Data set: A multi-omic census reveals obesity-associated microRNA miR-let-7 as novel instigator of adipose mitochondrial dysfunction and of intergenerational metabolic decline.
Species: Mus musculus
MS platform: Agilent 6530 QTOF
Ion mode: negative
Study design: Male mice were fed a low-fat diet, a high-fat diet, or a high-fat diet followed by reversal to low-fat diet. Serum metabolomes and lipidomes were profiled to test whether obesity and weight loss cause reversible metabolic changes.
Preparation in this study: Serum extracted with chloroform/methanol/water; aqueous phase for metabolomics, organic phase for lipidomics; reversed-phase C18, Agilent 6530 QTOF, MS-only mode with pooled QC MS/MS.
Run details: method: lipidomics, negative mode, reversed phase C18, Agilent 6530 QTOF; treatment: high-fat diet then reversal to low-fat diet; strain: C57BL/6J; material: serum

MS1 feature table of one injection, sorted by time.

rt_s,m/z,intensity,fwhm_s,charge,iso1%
222,463.246,1.1e3,3,-,-
223,523.259,3.5e3,6,1,36
223,368.247,2.5e3,6,-,-
223,672.519,2.2e3,4,-,-
223,669.458,2.0e3,7,-,-
223,501.244,1.9e3,6,-,-
223,225.012,1.5e3,4,-,-
223,425.290,1.5e3,4,-,-
223,769.268,1.5e3,6,1,41
223,835.530,1.5e3,5,1,56
223,433.256,1.5e3,3,-,-
223,851.266,1.2e3,6,1,47
223,379.253,1.2e3,5,-,-
223,605.262,3.0e3,5,1,35
223,687.264,3.0e3,5,1,38
223,381.242,2.9e3,6,-,-
223,239.099,2.6e3,56,-,-
223,753.525,2.5e3,4,1,56
223,101.004,2.1e3,35,-,-
223,197.052,1.9e3,22,-,-
223,422.140,1.8e3,3,-,-
223,395.280,1.7e3,4,-,-
223,515.261,1.1e3,7,-,-
223,171.099,1.1e3,16,-,-
223,829.509,1.1e3,3,-,-
223,325.185,1.1e3,15,-,-
223,341.225,1.1e3,5,-,-
224,351.255,2.3e3,6,-,-
224,612.468,2.3e3,9,-,-
224,340.129,1.3e3,31,-,-
224,643.420,1.1e3,4,1,59
224,269.090,1.1e3,12,-,-
224,693.280,2.8e3,5,-,-
224,533.309,1.9e3,6,-,-
224,831.504,1.7e3,16,1,64
225,217.125,1.8e3,5,-,-
225,155.007,1.5e3,7,-,-
225,300.012,1.4e3,17,-,-
226,334.284,1.9e3,4,-,-
226,195.089,1.2e3,13,-,-
226,146.977,1.1e3,19,-,-
226,415.301,1.8e3,4,1,35
226,613.470,1.4e3,8,-,-
226,219.010,1.1e3,14,-,-
227,855.505,2.9e3,11,1,52
227,227.131,2.2e3,5,-,-
227,583.402,1.5e3,5,1,43
227,174.007,1.4e3,6,-,-
227,373.014,1.6e3,33,-,-
228,269.092,1.1e3,8,-,-
228,1004.542,1.7e3,11,1,57
228,311.172,1.1e3,9,-,-
229,778.516,2.8e3,5,1,51
229,283.038,1.8e3,25,-,-
229,422.142,1.6e3,7,-,-
229,59.080,3.4e3,15,-,-
229,155.005,1.7e3,20,-,-
229,792.574,1.1e3,5,-,-
230,724.449,1.1e3,3,1,52
231,415.308,1.8e3,199,1,35
231,673.452,1.3e3,9,-,-
231,555.294,2.5e3,5,1,28
231,474.291,1.6e3,6,-,-
231,590.665,1.2e3,6,-,-
232,752.475,1.4e3,7,-,-
232,340.129,1.2e3,9,-,-
233,277.191,1.4e3,4,-,-
233,225.013,1.3e3,3,-,-
233,637.293,1.2e3,7,-,-
233,217.126,1.6e3,2,-,-
233,241.219,1.4e3,4,-,-
234,606.363,1.6e3,5,-,-
234,234.982,1.1e3,4,-,-
235,714.503,2.7e3,7,1,54
235,101.937,1.6e3,81,-,-
235,422.148,1.4e3,5,-,-
235,606.371,1.4e3,5,1,46
235,657.365,1.1e3,6,1,65
235,181.073,1.4e3,19,-,-
235,865.505,1.2e3,10,1,53
235,817.504,1.2e3,8,-,-
236,627.020,2.8e3,77,-,-
236,762.509,2.0e3,5,1,56
236,633.036,1.8e3,42,-,-
236,138.023,1.5e3,41,-,-
236,216.939,1.1e3,11,-,-
236,195.086,1.1e3,5,-,-
237,359.298,3.1e3,5,1,31
237,738.509,2.5e3,10,1,62
237,321.003,1.2e3,2,-,-
237,195.996,1.1e3,15,-,-
237,709.021,2.0e3,24,-,-
238,874.588,3.1e3,6,1,59
238,203.032,1.2e3,7,-,-
238,715.039,1.1e3,47,-,-
238,403.126,1.1e3,7,-,-
239,621.003,1.6e3,51,-,-
239,181.076,1.4e3,3,-,-
239,311.173,1.3e3,6,-,-
240,455.016,1.1e3,30,-,-
